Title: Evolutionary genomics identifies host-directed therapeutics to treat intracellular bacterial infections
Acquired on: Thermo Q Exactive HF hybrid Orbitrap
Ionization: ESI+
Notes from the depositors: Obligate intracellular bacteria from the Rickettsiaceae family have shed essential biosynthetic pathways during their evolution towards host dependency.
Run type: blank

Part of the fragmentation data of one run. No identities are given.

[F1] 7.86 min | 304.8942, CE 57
mid (5–30 %): [57.557	59.767	60.923	61.652	69.237	236.907]
high (> 30 %): [90.977]

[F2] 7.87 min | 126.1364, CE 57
low (≤ 5 %): [61.405	62.463	68.115]
mid (5–30 %): [62.089	62.098	108.044]
high (> 30 %): [80.131]

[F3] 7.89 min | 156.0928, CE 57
low (≤ 5 %): [55.043	58.065]
mid (5–30 %): [50.014	93.053	106.026]
high (> 30 %): [78.031	124.036	156.093]

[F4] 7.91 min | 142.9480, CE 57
high (> 30 %): [66.657]

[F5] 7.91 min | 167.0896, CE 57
low (≤ 5 %): [84.960	104.917	107.933	148.828]
mid (5–30 %): [89.028	135.033]
high (> 30 %): [61.011	93.053	139.058	167.090]

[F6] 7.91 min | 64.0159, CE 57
high (> 30 %): [59.999	62.207]

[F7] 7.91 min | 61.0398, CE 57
low (≤ 5 %): [60.733]
high (> 30 %): [61.040]

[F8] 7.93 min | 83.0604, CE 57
mid (5–30 %): [57.660]
high (> 30 %): [83.060]

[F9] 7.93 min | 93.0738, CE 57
high (> 30 %): [56.186]

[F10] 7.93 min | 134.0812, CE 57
high (> 30 %): [73.028	74.060	88.076	88.904	121.051]

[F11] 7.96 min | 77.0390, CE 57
mid (5–30 %): [53.039	66.134]
high (> 30 %): [50.015	51.023	77.038]

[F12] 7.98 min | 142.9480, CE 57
high (> 30 %): [99.545	125.926]

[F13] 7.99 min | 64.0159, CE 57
high (> 30 %): [55.979]

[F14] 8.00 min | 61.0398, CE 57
mid (5–30 %): [51.265	52.955	53.253	56.791]
high (> 30 %): [61.040]

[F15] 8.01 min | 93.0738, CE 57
high (> 30 %): [54.624	83.652	83.989	84.419]

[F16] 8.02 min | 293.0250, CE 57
low (≤ 5 %): [78.905	90.948	95.060	97.076	99.948	101.060	169.005	183.022	227.046	275.014	291.010]
mid (5–30 %): [72.937]
high (> 30 %): [293.025]

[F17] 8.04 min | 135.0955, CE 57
low (≤ 5 %): [57.043	73.065	79.022	90.074	117.085	118.070	120.018]
high (> 30 %): [93.074	135.095]

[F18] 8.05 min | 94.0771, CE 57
high (> 30 %): [81.602	94.078]

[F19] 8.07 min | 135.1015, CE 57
low (≤ 5 %): [90.074	117.085	118.069]
high (> 30 %): [93.074]

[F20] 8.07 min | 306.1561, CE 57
mid (5–30 %): [77.369	79.526	84.841	85.220	93.848	207.463	227.105]
high (> 30 %): [93.074]

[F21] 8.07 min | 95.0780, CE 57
high (> 30 %): [53.039	68.049	95.078]

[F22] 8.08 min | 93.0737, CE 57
mid (5–30 %): [66.826	72.632	80.708	86.997]
high (> 30 %): [93.074]

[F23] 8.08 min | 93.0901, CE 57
high (> 30 %): [60.636	64.761	72.152]

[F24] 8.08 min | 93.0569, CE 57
high (> 30 %): [57.604	60.695]

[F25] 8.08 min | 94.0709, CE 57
high (> 30 %): [53.993	74.089	94.071]

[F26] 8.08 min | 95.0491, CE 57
mid (5–30 %): [53.039]
high (> 30 %): [95.049]

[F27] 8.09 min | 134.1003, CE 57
high (> 30 %): [59.208	70.065	78.705	87.059	93.588]

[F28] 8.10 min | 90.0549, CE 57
high (> 30 %): [72.081]

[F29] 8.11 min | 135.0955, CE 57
mid (5–30 %): [50.067	73.065	97.970]
high (> 30 %): [93.074	135.096]

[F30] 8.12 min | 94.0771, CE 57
mid (5–30 %): [50.178	50.388	78.748	83.314	86.810]
high (> 30 %): [94.077]

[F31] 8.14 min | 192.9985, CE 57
mid (5–30 %): [79.967]
high (> 30 %): [59.049	146.993	149.009	165.003	192.998]

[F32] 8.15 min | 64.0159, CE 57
high (> 30 %): [52.431	52.563	53.655	53.914	54.524	55.206	55.651	57.963	59.854	59.940	61.110]

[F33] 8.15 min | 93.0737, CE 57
mid (5–30 %): [52.073	56.996	61.008	67.015	67.095	68.958	70.929	73.972	76.011	78.010	78.022	78.998	85.892	90.928]
high (> 30 %): [93.074]

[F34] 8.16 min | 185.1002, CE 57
mid (5–30 %): [57.935	58.943	59.068	79.092	114.956	115.964	117.979	137.072	167.067]
high (> 30 %): [60.075	61.081	75.030	76.036	92.061	107.086	116.972	168.074	185.101]

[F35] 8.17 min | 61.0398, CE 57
low (≤ 5 %): [60.525]
high (> 30 %): [61.040]

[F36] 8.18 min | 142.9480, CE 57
high (> 30 %): [50.657	54.834	68.185	123.221]

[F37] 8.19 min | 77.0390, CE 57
mid (5–30 %): [50.015	50.335	53.039	53.959	56.013	62.251	62.645	71.500	73.193	77.039]
high (> 30 %): [51.023]

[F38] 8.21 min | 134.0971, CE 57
low (≤ 5 %): [58.062	61.081	73.028	79.003]
mid (5–30 %): [60.075	134.097]
high (> 30 %): [88.092]

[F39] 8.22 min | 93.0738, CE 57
mid (5–30 %): [55.023	65.069]
high (> 30 %): [93.074]

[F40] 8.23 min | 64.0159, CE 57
high (> 30 %): [51.935]

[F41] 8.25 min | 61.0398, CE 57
low (≤ 5 %): [56.359]
high (> 30 %): [61.040]

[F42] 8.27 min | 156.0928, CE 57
low (≤ 5 %): [58.066	64.055	93.053]
mid (5–30 %): [50.014	106.026]
high (> 30 %): [78.031	124.036	156.093]

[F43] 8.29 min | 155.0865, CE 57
low (≤ 5 %): [72.937	90.947	98.864	113.964	124.036	128.081]
mid (5–30 %): [50.014	78.031	92.047	105.020]
high (> 30 %): [77.025	123.030	155.086]

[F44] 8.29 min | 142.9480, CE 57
high (> 30 %): [52.599	56.824	56.942	62.272	67.504	72.279	74.231	106.937	108.151	117.084]

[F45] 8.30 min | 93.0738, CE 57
high (> 30 %): [59.988	68.546	75.807	82.615	84.132	86.563	93.074]

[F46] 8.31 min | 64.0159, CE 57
high (> 30 %): [56.346]

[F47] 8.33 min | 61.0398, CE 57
low (≤ 5 %): [56.576]
high (> 30 %): [61.040]

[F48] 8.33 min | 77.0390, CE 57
mid (5–30 %): [50.015	53.039	53.864	54.285]
high (> 30 %): [51.023	77.039]

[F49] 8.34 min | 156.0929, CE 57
low (≤ 5 %): [91.041	93.053]
mid (5–30 %): [50.014	106.026]
high (> 30 %): [78.031	124.036	156.093]

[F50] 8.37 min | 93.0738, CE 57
mid (5–30 %): [70.437	74.269]
high (> 30 %): [55.257	75.920	84.187	90.303	93.074]

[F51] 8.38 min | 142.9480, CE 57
high (> 30 %): [59.291	114.931]

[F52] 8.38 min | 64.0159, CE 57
high (> 30 %): [54.906	59.603]

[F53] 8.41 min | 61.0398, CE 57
low (≤ 5 %): [50.746]
high (> 30 %): [61.040]

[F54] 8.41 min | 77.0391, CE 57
mid (5–30 %): [50.015	53.039	77.038]
high (> 30 %): [51.023]

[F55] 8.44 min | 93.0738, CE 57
mid (5–30 %): [54.479	58.288	75.805]
high (> 30 %): [79.532	84.361	93.073]

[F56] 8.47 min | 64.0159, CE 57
high (> 30 %): [50.240	52.408	52.887	53.238	54.453	55.551	56.719	57.359	57.442	57.464	57.840	58.058	58.717	59.945	61.401	62.215]

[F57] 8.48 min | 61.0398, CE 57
high (> 30 %): [61.040]

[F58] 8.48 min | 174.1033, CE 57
low (≤ 5 %): [69.031	77.043]
mid (5–30 %): [59.069	79.091	80.058	81.064	106.080	128.131	156.071]
high (> 30 %): [60.075	61.081	75.030	76.036	107.086	157.077	174.103]

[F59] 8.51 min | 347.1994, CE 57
low (≤ 5 %): [73.028	101.009	137.085	246.913]
mid (5–30 %): [60.075	61.081	75.030	76.036	81.064	107.086]
high (> 30 %): [174.103]

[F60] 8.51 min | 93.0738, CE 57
high (> 30 %): [56.478	57.102	57.849	86.121	93.074]

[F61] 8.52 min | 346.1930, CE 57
mid (5–30 %): [76.036	143.927	144.130	297.180]
high (> 30 %): [59.068	60.075	75.030	173.097	174.104	218.246	218.268	280.301	297.810]

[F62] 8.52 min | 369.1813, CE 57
low (≤ 5 %): [196.143	245.631]
mid (5–30 %): [252.557	278.540	359.679]
high (> 30 %): [196.085]

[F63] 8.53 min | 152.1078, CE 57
low (≤ 5 %): [58.065]
mid (5–30 %): [60.075	61.081	66.012	106.102	107.086	134.075	152.107]
high (> 30 %): [87.063	88.069	89.076	135.081]

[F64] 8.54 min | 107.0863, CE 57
mid (5–30 %): [60.075	75.030	79.091]
high (> 30 %): [61.081	107.086]

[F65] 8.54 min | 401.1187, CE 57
low (≤ 5 %): [57.949	88.914	90.948	151.977	303.052	334.102]
mid (5–30 %): [55.935	66.042	72.937	122.975	140.986	141.970	166.000	184.011	246.033	302.045]
high (> 30 %): [123.959	401.119]

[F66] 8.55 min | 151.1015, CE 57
low (≤ 5 %): [58.062	89.054	89.060]
mid (5–30 %): [59.069	60.075	86.057	105.096	106.080	133.069	151.101]
high (> 30 %): [87.063	88.070	134.075]

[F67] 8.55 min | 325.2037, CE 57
mid (5–30 %): [52.037	55.959	60.075	61.081	75.030	87.063	107.086	110.847	115.941	174.872	198.865]
high (> 30 %): [88.070	89.076	135.081	152.108	174.103]

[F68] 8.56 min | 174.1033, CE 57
low (≤ 5 %): [61.059	66.042	69.031	77.043	80.058	89.076]
mid (5–30 %): [59.069	79.091	81.064	106.080	156.070	157.077]
high (> 30 %): [60.075	61.081	75.030	76.036	107.086	174.103]

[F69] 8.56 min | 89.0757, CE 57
low (≤ 5 %): [72.081]
mid (5–30 %): [72.044]
high (> 30 %): [61.081	89.076]

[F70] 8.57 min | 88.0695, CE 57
mid (5–30 %): [70.065]
high (> 30 %): [60.075	88.070]

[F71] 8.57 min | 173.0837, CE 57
low (≤ 5 %): [61.081	62.090	68.024	69.030	107.086]
mid (5–30 %): [58.062	76.036	78.085	80.058	81.064	105.074	155.063]
high (> 30 %): [59.068	60.075	74.024	75.030	106.080	156.070]

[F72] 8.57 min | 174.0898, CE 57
low (≤ 5 %): [69.031	74.024	80.058	82.070	89.076	90.060]
mid (5–30 %): [59.068	77.042	79.091	81.064	106.080	156.069	157.077]
high (> 30 %): [60.075	61.081	75.030	76.036	107.086]

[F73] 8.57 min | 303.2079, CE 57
mid (5–30 %): [145.811]
high (> 30 %): [88.070	89.076	135.081	152.108]

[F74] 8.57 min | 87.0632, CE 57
low (≤ 5 %): [67.935]
high (> 30 %): [59.068	87.063]
